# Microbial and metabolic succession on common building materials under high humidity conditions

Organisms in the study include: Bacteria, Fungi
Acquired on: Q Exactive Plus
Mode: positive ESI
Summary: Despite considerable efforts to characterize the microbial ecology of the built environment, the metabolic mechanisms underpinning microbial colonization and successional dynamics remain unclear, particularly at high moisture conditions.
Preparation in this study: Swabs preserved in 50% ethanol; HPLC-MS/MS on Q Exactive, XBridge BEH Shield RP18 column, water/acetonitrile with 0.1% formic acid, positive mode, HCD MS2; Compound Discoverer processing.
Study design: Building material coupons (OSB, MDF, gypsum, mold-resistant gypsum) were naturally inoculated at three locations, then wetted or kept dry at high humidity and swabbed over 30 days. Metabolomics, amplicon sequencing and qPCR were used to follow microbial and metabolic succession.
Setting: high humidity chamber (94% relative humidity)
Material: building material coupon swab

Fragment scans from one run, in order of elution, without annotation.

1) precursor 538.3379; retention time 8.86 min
Strong (> 15 %): 135.0805 209.1165
Weak (≤ 15 %): 60.9968 70.9531 72.9151 86.0480 112.9987 113.9325 116.9262 148.8146 173.0957 250.7955 299.0631 300.0610 301.0612

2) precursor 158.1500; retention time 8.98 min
Strong (> 15 %): 102.0915 158.1535
Weak (≤ 15 %): 55.9348 67.0545 72.9164 83.0864 95.0855 96.9611 117.9351 117.9596 134.1247 135.9438 142.0420

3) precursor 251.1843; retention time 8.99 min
Strong (> 15 %): 59.0498 98.9843 149.0229
Weak (≤ 15 %): 72.9149 95.0857 101.0602 120.0568 150.0265 161.8512 177.0540 197.1570 233.1891

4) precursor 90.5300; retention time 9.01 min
Strong (> 15 %): 72.0813
Weak (≤ 15 %): 56.9654 65.0392

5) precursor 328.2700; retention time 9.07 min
Strong (> 15 %): 75.0265 93.0368 98.9843 117.0728 286.2183 304.2288
Weak (≤ 15 %): 76.0261 305.2323

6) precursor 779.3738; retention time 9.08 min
Strong (> 15 %): 372.0961
Weak (≤ 15 %): 316.1088 344.1006 373.0991 376.2578

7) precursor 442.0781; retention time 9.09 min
Strong (> 15 %): 372.0960 404.1229 405.1263
Weak (≤ 15 %): 373.0993 376.2588 377.2619 393.2846 394.2881 406.1270 426.1045

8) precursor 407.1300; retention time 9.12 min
Strong (> 15 %): 346.1071 374.1017 375.1042
Weak (≤ 15 %): 318.1138 330.0804 331.0831 344.1013 345.1042 347.1104 372.0953 373.0984

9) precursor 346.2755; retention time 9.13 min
Strong (> 15 %): 75.0266 93.0369 117.0730 286.2187 304.2292
Weak (≤ 15 %): 76.0261 230.2107 242.2289 287.2210 305.2316

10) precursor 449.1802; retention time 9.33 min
Strong (> 15 %): 344.1009 372.0963
Weak (≤ 15 %): 74.0968 102.9427 111.0990 115.0421 287.0812 301.9107 316.1083 373.1007

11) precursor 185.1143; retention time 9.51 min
Strong (> 15 %): 69.0452 75.0265 93.0369 93.0700 107.0859 117.9796 143.0631 167.0988 185.1134
Weak (≤ 15 %): 69.0702 81.0701 83.0857 84.9600 85.0649 95.0856 97.0647 97.1013 98.9612 99.9693 109.0648 109.1013 111.0800 114.9561 115.9637 116.9720 120.9649 121.1012 123.1167 133.1007 143.9593 149.1323 168.1019 169.0786

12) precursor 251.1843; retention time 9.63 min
Strong (> 15 %): 59.0497 149.0228
Weak (≤ 15 %): 57.0702 67.0549 71.0859 81.0703 90.9904 95.0857 98.9844 101.0597 108.0561 150.0266 177.0532

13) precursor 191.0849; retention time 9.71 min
Strong (> 15 %): 59.0498 149.0229 150.0263 191.0851
Weak (≤ 15 %): 57.0705 73.0651 101.0598 119.0489

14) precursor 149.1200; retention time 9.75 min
Strong (> 15 %): 59.0498 73.0653 121.0283
Weak (≤ 15 %): 93.0335

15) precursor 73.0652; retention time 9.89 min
Strong (> 15 %): 51.4927 73.0652

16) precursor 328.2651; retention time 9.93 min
Strong (> 15 %): 75.0266 93.0369 117.0730 304.2295 328.2657
Weak (≤ 15 %): 76.0261 98.9845 149.0233 205.0860 242.2296 279.1593 286.2188 287.2213 305.2318 319.0789

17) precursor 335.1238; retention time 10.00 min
Strong (> 15 %): 145.0644 155.0600 191.0160 319.0771 335.1246
Weak (≤ 15 %): 121.8428 127.0541 143.0488 149.0241 219.0138

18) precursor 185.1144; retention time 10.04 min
Strong (> 15 %): 69.0452 75.0265 93.0369 117.9799 143.0632 167.0992 185.1119
Weak (≤ 15 %): 57.0705 69.0703 93.0703 99.9696 107.0857 113.9317 114.9561 115.9642 121.1012 123.1172 139.1114 169.0786

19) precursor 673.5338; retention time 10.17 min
Strong (> 15 %): 75.0265 93.0369 117.0728 304.2294
Weak (≤ 15 %): 286.2180 328.2640

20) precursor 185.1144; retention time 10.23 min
Strong (> 15 %): 69.0453 75.0266 93.0368 143.0631 167.0992 185.1124
Weak (≤ 15 %): 72.9166 93.0706 97.0650 98.9619 99.9693 107.0856 109.1013 111.0924 114.9556 117.9798 121.1013 144.0663 169.0784

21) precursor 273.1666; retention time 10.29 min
Strong (> 15 %): 273.1652
Weak (≤ 15 %): 57.0705 58.0619 62.8905 84.1025 95.0862 97.0650 115.0755 130.1687 150.0746 231.2145 255.1745

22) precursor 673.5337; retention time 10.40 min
Strong (> 15 %): 75.0266 93.0369 117.0730 304.2292
Weak (≤ 15 %): 76.0262 286.2191 328.2654 360.2387

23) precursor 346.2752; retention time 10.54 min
Strong (> 15 %): 75.0265 93.0368 117.0728 286.2184 304.2289
Weak (≤ 15 %): 76.0260 230.2106 242.2288 260.2388 287.2209 305.2312

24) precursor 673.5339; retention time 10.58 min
Strong (> 15 %): 75.0265 93.0369 117.0730 304.2289
Weak (≤ 15 %): 286.2184 328.2662

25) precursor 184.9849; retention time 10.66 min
Strong (> 15 %): 69.0452 75.0264 93.0368 143.0630 167.0991
Weak (≤ 15 %): 93.0701 99.9692 107.0855 117.9797 121.1006 123.1166 169.0789

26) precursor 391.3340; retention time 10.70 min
Strong (> 15 %): 75.0265 117.0732 149.0226 304.2298
Weak (≤ 15 %): 77.0192 93.0369 101.0658 114.0916 150.0271 205.1229 265.1150 285.1835 286.2198 289.7117 328.2678 338.3302

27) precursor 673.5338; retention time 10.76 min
Strong (> 15 %): 75.0265 93.0368 117.0729 286.2176 304.2289
Weak (≤ 15 %): 113.9298 126.0774 178.1629 197.0623 328.2649 360.2388 442.6667

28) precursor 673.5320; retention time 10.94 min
Strong (> 15 %): 75.0265 93.0369 117.0729 304.2285
Weak (≤ 15 %): 267.1233 286.2187 305.2326 328.2644

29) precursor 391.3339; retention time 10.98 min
Strong (> 15 %): 75.0264 117.0729 149.0227 304.2299
Weak (≤ 15 %): 57.0704 61.8939 71.0860 84.0851 93.0367 120.0005 148.8098 237.1396 285.9734 286.2201 312.1180

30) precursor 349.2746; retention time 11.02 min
Strong (> 15 %): 75.0266 76.0261 77.0234 93.0369 95.0336 119.0698 230.2110 287.2223 288.2180 289.2220 306.2297 307.2321
Weak (≤ 15 %): 63.9567 76.0300 94.0360 105.0170 117.0731 305.2322 346.9897

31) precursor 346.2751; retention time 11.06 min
Strong (> 15 %): 75.0265 93.0369 117.0729 286.2188 304.2290
Weak (≤ 15 %): 76.0262 230.2106 242.2283 260.2404 287.2208 305.2324

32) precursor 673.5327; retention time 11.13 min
Strong (> 15 %): 75.0265 93.0368 117.0729 286.2186 304.2289
Weak (≤ 15 %): 328.2653 360.2386

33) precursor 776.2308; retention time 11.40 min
Strong (> 15 %): 73.0472 91.0574 149.0444 167.0553 223.0626 225.0430 268.9767 281.0492 285.0082 299.0602 341.0171 355.0670 356.0701 359.0262
Weak (≤ 15 %): 196.9822 227.0223 239.0942 286.0110 300.0647 310.9820 344.9749 360.0267 419.7832 429.0919 467.9865 512.1788 546.8192 598.4258

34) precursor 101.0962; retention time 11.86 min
Strong (> 15 %): 58.0657 59.0610
Weak (≤ 15 %): 74.0969 81.8772

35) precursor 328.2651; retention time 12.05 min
Strong (> 15 %): 75.0265 93.0368 117.0728 304.2280
Weak (≤ 15 %): 98.9843 286.2198 305.2303

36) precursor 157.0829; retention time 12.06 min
Strong (> 15 %): 157.0830
Weak (≤ 15 %): 69.0699 72.9157 102.0917 112.8940 152.0810

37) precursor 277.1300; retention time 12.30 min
Strong (> 15 %): 115.0390 129.0183 157.0489
Weak (≤ 15 %): 62.0286 125.1052 133.0492 139.0024 259.9768

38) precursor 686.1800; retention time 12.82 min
Strong (> 15 %): 73.0473 91.0575 223.0630 225.0422 268.9774 281.0501 285.0084 299.0605 355.0679 356.0686 359.0283
Weak (≤ 15 %): 113.8764 128.8781 148.1750 149.0449 224.0659 226.9167 227.0223 286.0089 300.0620 341.0171 429.0911 524.1198 526.7784 626.7738

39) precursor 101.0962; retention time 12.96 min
Strong (> 15 %): 59.0609 60.2595 73.4351 74.0968

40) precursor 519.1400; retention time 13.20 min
Strong (> 15 %): 73.0473 149.0445 167.0548 281.0501 299.0605 344.9744
Weak (≤ 15 %): 91.0576 221.0839 223.0639 225.0428 239.0947 282.0514 283.0305 300.0601 326.9642 341.0179 345.9762 359.0262
